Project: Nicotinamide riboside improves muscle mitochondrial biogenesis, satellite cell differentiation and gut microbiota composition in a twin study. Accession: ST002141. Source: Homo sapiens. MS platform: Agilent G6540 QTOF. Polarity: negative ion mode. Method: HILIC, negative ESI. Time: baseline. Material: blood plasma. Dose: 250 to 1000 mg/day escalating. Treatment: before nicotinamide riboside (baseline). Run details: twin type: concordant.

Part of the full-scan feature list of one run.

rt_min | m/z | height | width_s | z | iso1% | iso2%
0.47 | 731.014 | 1.3e3 | 10 | - | - | -
0.48 | 440.996 | 2.6e3 | 10 | - | - | -
0.48 | 458.993 | 2.1e3 | 14 | - | - | -
0.48 | 230.989 | 1.9e3 | 11 | - | - | -
0.48 | 448.997 | 1.6e3 | 13 | - | - | -
0.48 | 444.994 | 1.6e3 | 9 | - | - | -
0.48 | 609.002 | 1.5e3 | 20 | - | - | -
0.48 | 292.988 | 1.4e3 | 10 | - | - | -
0.48 | 320.998 | 1.4e3 | 13 | - | - | -
0.48 | 729.005 | 1.4e3 | 31 | - | - | -
0.48 | 603.002 | 1.4e3 | 4 | - | - | -
0.48 | 537.001 | 1.4e3 | 7 | - | - | -
0.48 | 827.004 | 1.3e3 | 17 | - | - | -
0.49 | 322.994 | 1.7e3 | 9 | - | - | -
0.49 | 637.003 | 1.6e3 | 24 | - | - | -
0.49 | 378.996 | 1.5e3 | 33 | - | - | -
0.49 | 727.006 | 1.3e3 | 9 | - | - | -
0.50 | 659.002 | 1.6e3 | 56 | - | - | -
0.50 | 689.000 | 1.5e3 | 23 | - | - | -
0.50 | 496.998 | 1.4e3 | 28 | - | - | -
0.51 | 203.002 | 1.7e4 | 2 | - | - | -
0.51 | 438.997 | 1.6e3 | 29 | - | - | -
0.51 | 204.991 | 1.6e3 | 6 | - | - | -
0.53 | 412.989 | 2.2e3 | 4 | - | - | -
0.53 | 614.997 | 1.6e3 | 19 | - | - | -
0.54 | 187.007 | 7.1e4 | 2 | 1 | 8 | -
0.54 | 419.059 | 5.0e3 | 2 | - | - | -
0.54 | 523.003 | 1.5e3 | 7 | - | - | -
0.54 | 528.993 | 1.3e3 | 4 | - | - | -
0.55 | 172.992 | 1.2e4 | 2 | - | - | -
0.56 | 239.093 | 1.3e4 | 2 | - | - | -
0.56 | 426.987 | 1.7e3 | 6 | - | - | -
0.56 | 484.993 | 1.4e3 | 18 | - | - | -
0.56 | 404.996 | 1.4e3 | 9 | - | - | -
0.58 | 367.159 | 2.1e4 | 2 | 1 | 21 | -
0.59 | 369.173 | 1.7e4 | 2 | 1 | 19 | -
0.59 | 180.878 | 3.5e3 | 5 | - | - | -
0.59 | 314.989 | 1.5e3 | 6 | - | - | -
0.60 | 178.881 | 5.7e3 | 6 | - | - | -
0.62 | 446.995 | 1.8e3 | 11 | - | - | -
0.63 | 212.002 | 2.0e4 | 2 | - | - | -
0.64 | 456.995 | 1.7e3 | 15 | - | - | -
0.64 | 619.003 | 1.5e3 | 22 | - | - | -
0.65 | 179.057 | 9.8e3 | 2 | - | - | -
0.65 | 878.589 | 6.1e3 | 2 | - | - | -
0.65 | 838.593 | 3.9e3 | 2 | - | - | -
0.65 | 836.578 | 2.7e3 | 2 | - | - | -
0.65 | 472.995 | 1.8e3 | 13 | - | - | -
0.65 | 336.992 | 1.7e3 | 5 | - | - | -
0.65 | 259.001 | 1.7e3 | 9 | - | - | -
0.65 | 412.997 | 1.7e3 | 7 | - | - | -
0.65 | 598.999 | 1.5e3 | 43 | - | - | -
0.65 | 338.999 | 1.3e3 | 10 | - | - | -
0.66 | 850.560 | 2.0e4 | 2 | 1 | 56 | -
0.66 | 854.589 | 1.1e4 | 2 | 1 | 49 | 26
0.66 | 852.573 | 1.0e4 | 3 | 1 | 40 | -
0.66 | 268.987 | 2.1e3 | 16 | - | - | -
0.66 | 812.578 | 2.1e3 | 4 | - | - | -
0.66 | 374.992 | 1.8e3 | 56 | - | - | -
0.66 | 468.994 | 1.7e3 | 22 | - | - | -
0.66 | 322.992 | 1.6e3 | 6 | - | - | -
0.66 | 470.995 | 1.6e3 | 22 | - | - | -
0.66 | 436.999 | 1.6e3 | 12 | - | - | -
0.66 | 291.004 | 1.6e3 | 10 | - | - | -
0.66 | 380.997 | 1.5e3 | 5 | - | - | -
0.66 | 460.999 | 1.4e3 | 10 | - | - | -
0.67 | 826.560 | 2.7e4 | 2 | 1 | 44 | -
0.67 | 824.544 | 6.0e3 | 2 | 1 | 55 | -
0.67 | 376.989 | 2.4e3 | 14 | - | - | -
0.67 | 418.996 | 2.0e3 | 15 | - | - | -
0.67 | 306.999 | 1.8e3 | 4 | - | - | -
0.67 | 296.996 | 1.6e3 | 29 | - | - | -
0.67 | 450.997 | 1.5e3 | 16 | - | - | -
0.67 | 370.996 | 1.5e3 | 18 | - | - | -
0.67 | 455.006 | 1.5e3 | 4 | - | - | -
0.67 | 366.993 | 1.5e3 | 7 | - | - | -
0.67 | 396.995 | 1.4e3 | 31 | - | - | -
0.67 | 404.999 | 1.4e3 | 20 | - | - | -
0.67 | 555.005 | 1.4e3 | 6 | - | - | -
0.67 | 583.000 | 1.4e3 | 15 | - | - | -
0.67 | 342.993 | 1.4e3 | 8 | - | - | -
0.67 | 567.003 | 1.3e3 | 7 | - | - | -
0.68 | 828.574 | 1.3e4 | 2 | 1 | 46 | -
0.68 | 830.591 | 1.1e4 | 2 | 1 | 47 | -
0.68 | 344.983 | 2.1e3 | 7 | - | - | -
0.68 | 505.004 | 2.0e3 | 6 | - | - | -
0.68 | 324.993 | 1.7e3 | 15 | - | - | -
0.68 | 414.997 | 1.6e3 | 23 | - | - | -
0.68 | 423.006 | 1.6e3 | 5 | - | - | -
0.68 | 416.999 | 1.6e3 | 17 | - | - | -
0.68 | 536.999 | 1.6e3 | 9 | - | - | -
0.68 | 403.000 | 1.4e3 | 10 | - | - | -
0.68 | 444.991 | 1.4e3 | 13 | - | - | -
0.69 | 802.560 | 4.4e4 | 2 | 1 | 47 | -
0.69 | 800.542 | 2.6e3 | 3 | - | - | -
0.69 | 522.999 | 2.0e3 | 12 | - | - | -
0.69 | 473.001 | 2.0e3 | 13 | - | - | -
0.69 | 498.999 | 1.7e3 | 15 | - | - | -
0.69 | 384.998 | 1.6e3 | 20 | - | - | -
0.69 | 304.993 | 1.3e3 | 7 | - | - | -
0.70 | 318.989 | 2.0e3 | 13 | - | - | -
0.70 | 458.992 | 1.8e3 | 13 | - | - | -
0.70 | 535.003 | 1.6e3 | 8 | - | - | -
0.71 | 748.527 | 2.8e3 | 2 | - | - | -
0.71 | 746.513 | 2.4e3 | 2 | - | - | -
0.71 | 494.995 | 1.5e3 | 23 | - | - | -
0.72 | 453.000 | 1.5e3 | 7 | - | - | -
0.73 | 762.508 | 3.1e3 | 2 | 1 | 50 | -
0.77 | 103.040 | 2.2e3 | 4 | - | - | -
0.78 | 418.991 | 1.4e3 | 13 | - | - | -
0.79 | 117.055 | 3.2e3 | 3 | - | - | -
0.84 | 225.063 | 4.2e3 | 2 | - | - | -
0.92 | 129.056 | 1.9e4 | 4 | 1 | 9 | -
0.92 | 324.994 | 1.5e3 | 12 | - | - | -
0.96 | 494.993 | 1.4e3 | 4 | - | - | -
0.97 | 747.563 | 3.1e3 | 7 | 1 | 49 | -
0.98 | 764.554 | 6.4e3 | 3 | 1 | 35 | 14
0.98 | 762.538 | 3.7e3 | 3 | 1 | 54 | -
0.98 | 61.988 | 1.6e3 | 4 | - | - | -
1.00 | 745.547 | 2.8e3 | 6 | 1 | 35 | -
1.00 | 534.999 | 1.4e3 | 5 | - | - | -
1.03 | 719.534 | 2.1e3 | 4 | 1 | 52 | -
1.03 | 268.988 | 2.0e3 | 7 | - | - | -
1.03 | 341.002 | 2.0e3 | 12 | - | - | -
1.03 | 482.999 | 1.9e3 | 28 | - | - | -
1.03 | 230.988 | 1.9e3 | 4 | - | - | -
1.03 | 674.999 | 1.6e3 | 13 | 1 | 38 | -
1.03 | 399.001 | 1.6e3 | 14 | - | - | -
1.03 | 516.997 | 1.6e3 | 27 | - | - | -
1.03 | 432.993 | 1.6e3 | 18 | - | - | -
1.03 | 402.997 | 1.6e3 | 8 | - | - | -
1.03 | 410.992 | 1.6e3 | 14 | - | - | -
1.03 | 605.002 | 1.5e3 | 16 | - | - | -
1.03 | 464.998 | 1.5e3 | 12 | - | - | -
1.03 | 388.996 | 1.5e3 | 40 | - | - | -
1.03 | 446.994 | 1.5e3 | 12 | - | - | -
1.03 | 438.995 | 1.5e3 | 20 | - | - | -
1.03 | 520.999 | 1.5e3 | 11 | - | - | -
1.03 | 354.989 | 1.5e3 | 8 | - | - | -
1.03 | 809.006 | 1.5e3 | 8 | - | - | -
1.03 | 532.998 | 1.5e3 | 43 | - | - | -
1.03 | 484.996 | 1.4e3 | 12 | - | - | -
1.03 | 434.994 | 1.4e3 | 24 | - | - | -
1.03 | 566.999 | 1.4e3 | 46 | - | - | -
1.03 | 256.989 | 1.4e3 | 9 | - | - | -
1.03 | 240.997 | 1.4e3 | 9 | - | - | -
1.03 | 118.993 | 1.4e3 | 9 | - | - | -
1.03 | 541.000 | 1.3e3 | 5 | - | - | -
1.04 | 112.986 | 6.6e4 | 4 | 1 | 2 | -
1.04 | 178.051 | 5.9e4 | 2 | 1 | 12 | -
1.04 | 103.040 | 2.7e4 | 3 | 1 | 6 | -
1.04 | 68.996 | 1.3e4 | 4 | - | - | -
1.04 | 238.077 | 9.1e3 | 2 | - | - | -
1.04 | 129.055 | 5.3e3 | 2 | - | - | -
1.04 | 162.983 | 3.8e3 | 4 | - | - | -
1.04 | 144.992 | 3.6e3 | 4 | - | - | -
1.04 | 276.993 | 3.2e3 | 6 | - | - | -
1.04 | 334.997 | 2.2e3 | 4 | - | - | -
1.04 | 259.000 | 2.2e3 | 6 | - | - | -
1.04 | 416.999 | 2.1e3 | 5 | - | - | -
1.04 | 344.987 | 2.0e3 | 4 | - | - | -
1.04 | 291.002 | 2.0e3 | 6 | - | - | -
1.04 | 318.990 | 2.0e3 | 6 | - | - | -
1.04 | 352.992 | 1.9e3 | 7 | - | - | -
1.04 | 504.999 | 1.9e3 | 12 | - | - | -
1.04 | 455.002 | 1.8e3 | 9 | - | - | -
1.04 | 384.994 | 1.8e3 | 9 | - | - | -
1.04 | 130.992 | 1.8e3 | 6 | - | - | -
1.04 | 418.995 | 1.8e3 | 10 | - | - | -
1.04 | 302.992 | 1.7e3 | 7 | - | - | -
1.04 | 452.997 | 1.7e3 | 10 | - | - | -
1.04 | 284.997 | 1.7e3 | 3 | - | - | -
1.04 | 254.990 | 1.7e3 | 4 | - | - | -
1.04 | 322.995 | 1.6e3 | 14 | - | - | -
1.04 | 368.994 | 1.6e3 | 5 | - | - | -
1.04 | 470.994 | 1.6e3 | 24 | - | - | -
1.04 | 424.996 | 1.6e3 | 15 | - | - | -
1.04 | 362.995 | 1.6e3 | 21 | - | - | -
1.04 | 324.993 | 1.6e3 | 15 | - | - | -
1.04 | 499.005 | 1.6e3 | 4 | - | - | -
1.04 | 492.998 | 1.6e3 | 21 | - | - | -
1.04 | 526.994 | 1.6e3 | 10 | - | - | -
1.04 | 657.000 | 1.5e3 | 14 | - | - | -
1.04 | 432.999 | 1.5e3 | 18 | - | - | -
1.04 | 336.993 | 1.5e3 | 28 | - | - | -
1.04 | 569.004 | 1.5e3 | 24 | - | - | -
1.04 | 637.001 | 1.5e3 | 16 | - | - | -
1.04 | 508.997 | 1.4e3 | 6 | - | - | -
1.04 | 442.996 | 1.4e3 | 14 | - | - | -
1.04 | 342.988 | 1.4e3 | 12 | - | - | -
1.04 | 394.987 | 1.4e3 | 7 | - | - | -
1.04 | 534.996 | 1.4e3 | 40 | - | - | -
1.04 | 574.998 | 1.4e3 | 50 | - | - | -
1.04 | 386.992 | 1.4e3 | 16 | - | - | -
1.04 | 597.001 | 1.4e3 | 27 | - | - | -
1.04 | 460.997 | 1.4e3 | 4 | - | - | -
1.04 | 595.002 | 1.4e3 | 9 | - | - | -
1.04 | 428.993 | 1.4e3 | 13 | - | - | -
1.04 | 556.997 | 1.3e3 | 31 | - | - | -
1.04 | 587.003 | 1.3e3 | 42 | - | - | -
1.04 | 593.002 | 1.3e3 | 35 | - | - | -
1.05 | 194.989 | 2.5e3 | 10 | - | - | -
1.05 | 350.993 | 2.0e3 | 12 | - | - | -
1.05 | 372.999 | 1.8e3 | 10 | - | - | -
1.05 | 306.999 | 1.6e3 | 9 | - | - | -
1.05 | 426.994 | 1.5e3 | 7 | - | - | -
1.05 | 468.994 | 1.5e3 | 42 | - | - | -
1.05 | 625.003 | 1.5e3 | 11 | - | - | -
1.05 | 592.996 | 1.5e3 | 17 | - | - | -
1.05 | 378.997 | 1.5e3 | 23 | - | - | -
1.05 | 272.996 | 1.5e3 | 7 | - | - | -
1.05 | 312.993 | 1.5e3 | 8 | - | - | -
1.05 | 316.997 | 1.5e3 | 2 | - | - | -
1.05 | 488.994 | 1.5e3 | 27 | - | - | -
1.05 | 450.995 | 1.4e3 | 7 | - | - | -
1.05 | 474.990 | 1.4e3 | 7 | - | - | -
1.05 | 571.001 | 1.4e3 | 13 | - | - | -
1.06 | 226.990 | 2.8e3 | 6 | - | - | -
1.06 | 366.998 | 1.9e3 | 7 | - | - | -
1.06 | 683.004 | 1.5e3 | 7 | - | - | -
1.06 | 400.994 | 1.5e3 | 17 | - | - | -
1.06 | 338.994 | 1.4e3 | 11 | - | - | -
1.06 | 555.000 | 1.4e3 | 15 | - | - | -
1.07 | 195.053 | 3.8e3 | 4 | - | - | -
1.08 | 332.997 | 1.6e3 | 10 | - | - | -
1.11 | 115.040 | 4.5e3 | 3 | - | - | -
1.11 | 456.995 | 1.4e3 | 51 | - | - | -
1.14 | 588.330 | 1.4e3 | 2 | - | - | -
1.15 | 568.361 | 4.2e3 | 4 | 1 | 30 | -
1.15 | 636.349 | 1.4e3 | 3 | - | - | -
1.17 | 566.346 | 3.5e3 | 4 | 1 | 38 | -
1.20 | 564.330 | 5.8e3 | 3 | 1 | 27 | -
1.22 | 540.330 | 1.3e4 | 3 | 1 | 26 | 6
1.22 | 608.316 | 2.4e3 | 4 | - | - | -
1.22 | 530.302 | 1.8e3 | 4 | - | - | -
1.22 | 344.988 | 1.4e3 | 4 | - | - | -
1.24 | 612.331 | 3.3e3 | 3 | 1 | 44 | -
1.26 | 588.331 | 7.3e3 | 4 | 1 | 32 | 25
1.26 | 558.332 | 1.6e3 | 4 | - | - | -
1.26 | 384.992 | 1.4e3 | 12 | - | - | -
1.27 | 568.362 | 1.9e4 | 4 | 1 | 28 | 7
1.27 | 636.348 | 1.8e3 | 4 | 1 | 53 | -
1.27 | 1091.722 | 1.7e3 | 3 | 1 | 56 | -
1.28 | 1089.708 | 1.8e3 | 3 | - | - | -
1.28 | 404.997 | 1.4e3 | 18 | - | - | -
1.29 | 566.346 | 1.9e4 | 3 | 1 | 29 | -
1.30 | 634.331 | 2.3e3 | 4 | 1 | 30 | -
1.30 | 1087.690 | 1.6e3 | 2 | 1 | 48 | -
1.30 | 341.002 | 1.4e3 | 5 | - | - | -
1.31 | 318.985 | 1.5e3 | 12 | - | - | -
1.31 | 554.344 | 1.3e3 | 3 | - | - | -
1.32 | 1083.663 | 1.8e3 | 2 | - | - | -
1.32 | 632.317 | 1.7e3 | 3 | - | - | -
1.33 | 564.331 | 2.0e4 | 4 | 1 | 31 | -
1.34 | 1059.663 | 3.7e3 | 2 | 1 | 77 | 36
1.35 | 540.331 | 5.2e4 | 4 | 1 | 26 | 6
1.35 | 1035.662 | 6.9e3 | 3 | 1 | 54 | 20
1.35 | 480.309 | 2.0e3 | 4 | 1 | 39 | -
1.36 | 244.990 | 1.8e3 | 9 | - | - | -
1.36 | 306.998 | 1.4e3 | 15 | - | - | -
1.36 | 1530.995 | 1.4e3 | 2 | 1 | 92 | -
1.37 | 608.318 | 3.3e3 | 7 | 1 | 33 | -
1.37 | 530.302 | 2.1e3 | 7 | 1 | 34 | 31
1.39 | 538.315 | 2.7e3 | 4 | 1 | 33 | -
1.39 | 340.999 | 1.4e3 | 18 | - | - | -
1.41 | 376.994 | 1.4e3 | 9 | - | - | -
1.41 | 226.993 | 1.4e3 | 10 | - | - | -
1.42 | 584.356 | 2.3e3 | 4 | 1 | 35 | -
1.42 | 356.993 | 1.7e3 | 10 | - | - | -
1.42 | 400.998 | 1.4e3 | 7 | - | - | -
1.42 | 394.992 | 1.4e3 | 23 | - | - | -
1.45 | 244.987 | 1.7e3 | 5 | - | - | -
1.45 | 454.998 | 1.4e3 | 10 | - | - | -
1.45 | 472.998 | 1.4e3 | 34 | - | - | -
1.46 | 376.988 | 1.5e3 | 12 | - | - | -
1.46 | 318.985 | 1.4e3 | 8 | - | - | -
1.48 | 512.298 | 2.1e3 | 3 | - | - | -
1.48 | 294.986 | 1.6e3 | 13 | - | - | -
1.50 | 434.997 | 1.4e3 | 21 | - | - | -
1.52 | 325.056 | 1.5e3 | 3 | - | - | -
1.52 | 80.916 | 1.5e3 | 2 | - | - | -
1.52 | 182.825 | 1.4e3 | 2 | - | - | -
1.54 | 440.996 | 1.6e3 | 88 | - | - | -
1.55 | 324.993 | 1.5e3 | 18 | - | - | -
1.58 | 243.062 | 5.7e3 | 3 | 1 | 13 | -
1.58 | 333.094 | 4.5e3 | 3 | - | - | -
1.58 | 279.038 | 2.3e3 | 4 | - | - | -
1.58 | 89.024 | 1.7e3 | 3 | - | - | -
1.59 | 357.055 | 8.7e3 | 3 | 1 | 15 | -
1.59 | 289.068 | 3.8e3 | 3 | - | - | -
1.59 | 276.991 | 1.7e3 | 7 | - | - | -
1.60 | 314.990 | 1.6e3 | 12 | - | - | -
1.62 | 468.995 | 1.4e3 | 20 | - | - | -
1.65 | 244.988 | 1.7e3 | 35 | - | - | -
1.65 | 368.987 | 1.3e3 | 6 | - | - | -
1.73 | 390.999 | 1.5e3 | 23 | - | - | -
1.78 | 186.104 | 1.3e3 | 24 | - | - | -
1.79 | 376.991 | 1.5e3 | 18 | - | - | -
1.80 | 268.986 | 1.5e3 | 16 | - | - | -
1.82 | 524.278 | 5.0e3 | 4 | 1 | 34 | -
1.85 | 197.068 | 1.8e3 | 4 | - | - | -
1.86 | 500.279 | 3.8e3 | 4 | 1 | 33 | -
1.87 | 396.993 | 1.4e3 | 27 | - | - | -
1.89 | 228.037 | 2.5e3 | 18 | - | - | -
1.91 | 185.032 | 2.1e3 | 19 | - | - | -
1.91 | 478.294 | 1.6e3 | 4 | - | - | -
1.95 | 338.994 | 1.4e3 | 12 | - | - | -
1.96 | 432.995 | 1.4e3 | 28 | - | - | -
1.96 | 472.998 | 1.3e3 | 70 | - | - | -
1.98 | 476.278 | 3.0e3 | 4 | 1 | 37 | -
1.98 | 263.103 | 2.8e3 | 4 | - | - | -
1.99 | 374.991 | 1.5e3 | 47 | - | - | -
2.00 | 350.993 | 1.5e3 | 29 | - | - | -
2.00 | 368.992 | 1.5e3 | 11 | - | - | -
2.03 | 157.036 | 1.4e3 | 3 | - | - | -
2.09 | 332.997 | 1.4e3 | 50 | - | - | -
2.09 | 625.001 | 1.4e3 | 9 | - | - | -
2.12 | 182.032 | 3.0e3 | 5 | - | - | -
2.16 | 294.985 | 1.6e3 | 18 | - | - | -
2.22 | 268.987 | 1.6e3 | 26 | - | - | -
2.23 | 341.001 | 1.4e3 | 3 | - | - | -
2.25 | 344.986 | 1.4e3 | 50 | - | - | -
2.29 | 374.991 | 1.6e3 | 26 | - | - | -
2.37 | 244.988 | 1.5e3 | 62 | - | - | -
2.38 | 268.989 | 1.6e3 | 7 | - | - | -
2.39 | 356.995 | 1.3e3 | 25 | - | - | -
2.48 | 408.994 | 1.4e3 | 51 | - | - | -
2.49 | 318.988 | 1.4e3 | 13 | - | - | -
2.50 | 422.998 | 1.4e3 | 7 | - | - | -
2.51 | 209.067 | 7.0e3 | 4 | - | - | -
2.51 | 199.038 | 2.1e3 | 4 | - | - | -
2.51 | 885.549 | 1.4e3 | 4 | - | - | -
2.53 | 376.989 | 1.7e3 | 28 | - | - | -
2.58 | 191.020 | 1.7e3 | 7 | - | - | -
2.59 | 342.030 | 1.5e3 | 11 | - | - | -
2.64 | 356.995 | 1.4e3 | 20 | - | - | -
2.65 | 228.037 | 2.2e3 | 18 | - | - | -
2.67 | 350.992 | 1.4e3 | 28 | - | - | -
2.73 | 294.985 | 1.4e3 | 11 | - | - | -
2.76 | 308.997 | 1.4e3 | 21 | - | - | -
2.81 | 358.995 | 1.5e3 | 44 | - | - | -
2.85 | 360.993 | 1.4e3 | 3 | - | - | -
2.89 | 598.993 | 1.4e3 | 5 | - | - | -
2.97 | 374.990 | 1.6e3 | 37 | - | - | -
2.98 | 391.001 | 1.5e3 | 6 | - | - | -
2.98 | 300.993 | 1.4e3 | 9 | - | - | -
3.02 | 470.995 | 1.3e3 | 46 | - | - | -
3.03 | 268.987 | 1.4e3 | 44 | - | - | -
3.04 | 450.993 | 1.5e3 | 9 | - | - | -
3.07 | 324.993 | 1.5e3 | 11 | - | - | -
3.08 | 276.993 | 1.5e3 | 22 | - | - | -
3.16 | 196.947 | 1.4e3 | 4 | - | - | -
3.17 | 548.767 | 2.9e3 | 6 | - | - | -
3.18 | 716.689 | 2.5e3 | 6 | 1 | 18 | 57
3.18 | 968.572 | 1.7e3 | 5 | 1 | 54 | 97
3.18 | 634.727 | 1.6e3 | 6 | - | - | -
3.18 | 550.766 | 1.4e3 | 6 | - | - | -
3.18 | 1136.495 | 1.4e3 | 4 | 1 | 61 | -
3.19 | 800.649 | 2.4e3 | 5 | 1 | 28 | 68
3.19 | 884.612 | 2.3e3 | 6 | 1 | 42 | 86
3.19 | 632.729 | 2.3e3 | 6 | - | - | -
3.19 | 1138.496 | 1.6e3 | 4 | - | - | -
3.20 | 380.844 | 3.5e3 | 6 | - | - | -
3.20 | 1052.531 | 1.6e3 | 5 | 1 | 56 | 91
3.21 | 296.883 | 5.3e3 | 6 | - | - | -
3.21 | 464.805 | 2.4e3 | 6 | - | - | -
3.22 | 128.960 | 3.0e4 | 6 | 1 | 2 | 8
3.22 | 212.921 | 2.3e3 | 4 | - | - | -
3.22 | 298.882 | 1.4e3 | 4 | - | - | -
3.26 | 118.931 | 1.9e3 | 3 | - | - | -
3.28 | 108.902 | 7.7e3 | 4 | - | - | -
3.28 | 1004.080 | 1.6e3 | 3 | - | - | -
3.28 | 1006.076 | 1.5e3 | 4 | - | - | -
3.29 | 1002.082 | 1.4e3 | 3 | - | - | -
3.37 | 110.899 | 5.0e3 | 12 | - | - | -
3.37 | 258.764 | 1.5e3 | 8 | - | - | -
3.38 | 308.997 | 1.4e3 | 6 | - | - | -
3.38 | 473.000 | 1.4e3 | 16 | - | - | -
3.38 | 416.996 | 1.4e3 | 30 | - | - | -
3.39 | 955.971 | 1.4e3 | 12 | - | - | -
3.39 | 408.993 | 1.4e3 | 59 | - | - | -
3.39 | 508.994 | 1.4e3 | 6 | - | - | -
3.40 | 94.925 | 2.1e3 | 11 | - | - | -
3.40 | 134.865 | 1.5e3 | 13 | - | - | -
3.40 | 252.994 | 1.5e3 | 4 | - | - | -
3.40 | 302.990 | 1.4e3 | 13 | - | - | -
3.40 | 314.990 | 1.4e3 | 20 | - | - | -
3.40 | 458.993 | 1.4e3 | 18 | - | - | -
3.40 | 562.994 | 1.4e3 | 16 | - | - | -
3.40 | 498.999 | 1.4e3 | 7 | - | - | -
3.40 | 368.994 | 1.3e3 | 9 | - | - | -
3.41 | 391.000 | 1.4e3 | 17 | - | - | -
3.41 | 560.999 | 1.3e3 | 13 | - | - | -
3.42 | 92.928 | 2.7e3 | 12 | - | - | -
3.42 | 318.989 | 1.4e3 | 26 | - | - | -
3.43 | 132.868 | 1.9e3 | 11 | - | - | -
3.43 | 454.999 | 1.4e3 | 6 | - | - | -
3.44 | 332.697 | 1.6e3 | 16 | - | - | -
3.44 | 332.997 | 1.5e3 | 48 | - | - | -
3.44 | 324.993 | 1.5e3 | 29 | - | - | -
